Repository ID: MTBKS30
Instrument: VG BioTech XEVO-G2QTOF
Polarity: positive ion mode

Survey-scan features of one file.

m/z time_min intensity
575.271 6.20 1.1e2
379.332 6.20 1.1e2
565.213 6.20 1.1e2
516.222 6.20 1.1e2
532.251 6.21 3.1e2
609.171 6.21 2.4e2
325.087 6.21 2.0e2
574.261 6.21 4.0e2
1074.422 6.21 3.5e2
304.574 6.21 2.8e2
616.290 6.21 2.4e2
90.506 6.21 2.0e2
639.168 6.21 2.0e2
510.183 6.21 1.4e2
128.953 6.22 1.4e2
401.366 6.22 1.2e2
171.139 6.25 2.6e2
689.348 6.25 2.1e2
113.016 6.25 1.6e2
676.252 6.25 1.6e2
183.140 6.25 1.3e2
635.310 6.25 1.2e2
197.157 6.25 1.1e2
158.001 6.26 1.9e2
169.120 6.26 1.6e2
153.124 6.26 1.6e2
169.980 6.26 2.3e2
91.502 6.26 1.3e2
293.211 6.26 1.0e2
130.971 6.27 1.3e2
142.121 6.27 3.1e2
616.310 6.27 1.4e2
110.020 6.27 2.7e2
184.984 6.27 2.1e2
128.949 6.28 1.8e2
188.957 6.28 1.7e2
634.289 6.28 1.7e2
483.217 6.28 1.1e2
186.978 6.28 1.0e2
163.037 6.28 1.9e2
541.203 6.28 1.6e2
481.203 6.28 1.3e2
153.127 6.28 2.6e2
142.128 6.28 1.3e2
453.269 6.28 1.3e2
186.981 6.28 1.1e2
130.965 6.29 2.2e2
724.382 6.29 2.1e2
139.987 6.29 1.6e2
745.319 6.29 2.9e2
190.958 6.29 1.7e2
400.358 6.30 1.1e2
279.095 6.30 1.0e2
689.357 6.31 1.7e2
382.149 6.31 1.6e2
441.300 6.32 2.3e2
570.239 6.33 2.1e2
526.215 6.33 1.7e2
149.930 6.33 1.5e2
597.253 6.33 1.5e2
549.180 6.33 1.4e2
1093.306 6.33 1.3e2
526.194 6.34 2.3e2
570.231 6.34 2.1e2
1073.403 6.34 1.8e2
1076.366 6.35 2.7e2
566.165 6.35 2.4e2
304.564 6.35 2.2e2
523.192 6.35 2.1e2
527.190 6.35 1.8e2
303.559 6.35 1.6e2
573.242 6.35 1.3e2
199.986 6.35 1.1e2
1094.333 6.36 1.2e2
102.031 6.36 1.1e2
169.977 6.37 2.3e2
155.107 6.37 1.0e2
593.198 6.37 2.9e2
293.213 6.37 1.8e2
139.987 6.40 2.2e2
516.265 6.41 3.0e2
537.185 6.41 1.9e2
90.504 6.41 1.7e2
1003.430 6.41 1.4e2
579.183 6.41 1.1e2
983.505 6.41 1.1e2
529.291 6.41 2.0e2
171.136 6.41 1.6e2
544.284 6.41 1.6e2
499.238 6.41 1.4e2
154.989 6.41 1.3e2
223.988 6.41 1.2e2
654.273 6.42 1.3e2
90.509 6.43 1.5e2
185.151 6.43 1.5e2
634.317 6.43 1.3e2
528.283 6.43 2.5e2
515.215 6.43 2.1e2
190.954 6.43 1.1e2
672.275 6.44 3.4e2
